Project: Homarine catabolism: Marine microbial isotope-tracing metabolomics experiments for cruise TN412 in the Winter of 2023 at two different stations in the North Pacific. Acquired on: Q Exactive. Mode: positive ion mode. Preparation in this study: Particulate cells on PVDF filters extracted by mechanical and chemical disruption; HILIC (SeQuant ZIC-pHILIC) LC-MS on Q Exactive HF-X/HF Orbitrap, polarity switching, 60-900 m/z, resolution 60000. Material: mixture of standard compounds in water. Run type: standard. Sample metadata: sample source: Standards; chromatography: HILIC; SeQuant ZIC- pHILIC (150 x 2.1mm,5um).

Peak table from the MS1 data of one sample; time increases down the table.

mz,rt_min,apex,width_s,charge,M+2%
187.144,8.60,3.1e4,20,-,-
149.064,8.62,3.8e4,20,-,-
172.097,8.62,3.1e4,31,-,-
108.081,8.62,2.7e4,7,-,-
116.017,8.62,2.7e4,18,-,-
144.066,8.63,3.2e4,13,-,-
226.053,8.63,2.6e4,4,-,-
234.097,8.65,2.9e5,18,-,-
171.138,8.65,2.7e4,19,-,-
82.014,8.66,1.0e5,6,-,-
124.004,8.66,2.8e4,9,-,-
112.175,8.68,4.4e4,10,-,-
112.051,8.69,5.2e4,8,-,-
313.144,8.69,3.9e4,49,-,-
360.324,8.69,3.2e4,23,-,-
97.077,8.71,1.8e5,4,-,-
101.071,8.71,1.4e5,5,-,-
123.067,8.71,1.3e5,5,-,-
114.119,8.71,9.6e4,6,-,-
340.882,8.71,9.0e4,43,-,-
151.098,8.71,8.7e4,5,-,-
136.087,8.71,8.0e4,4,-,-
179.093,8.71,7.9e4,7,-,-
149.082,8.71,7.2e4,22,-,-
152.082,8.71,6.6e4,20,-,-
154.098,8.71,6.4e4,7,-,-
116.071,8.71,4.6e4,6,-,-
268.128,8.71,4.4e4,15,-,-
129.066,8.71,3.2e4,19,-,-
88.051,8.71,3.2e4,45,-,-
172.116,8.72,2.2e5,190,-,-
343.296,8.72,3.3e4,9,-,-
340.349,8.74,3.0e4,18,-,-
109.102,8.76,3.1e4,22,-,-
227.053,8.77,3.4e4,11,-,-
187.060,8.77,2.5e4,7,-,-
402.883,8.79,3.1e4,25,-,-
148.039,8.79,2.5e4,5,-,-
159.031,8.80,3.8e4,13,-,-
143.049,8.80,3.1e4,21,-,-
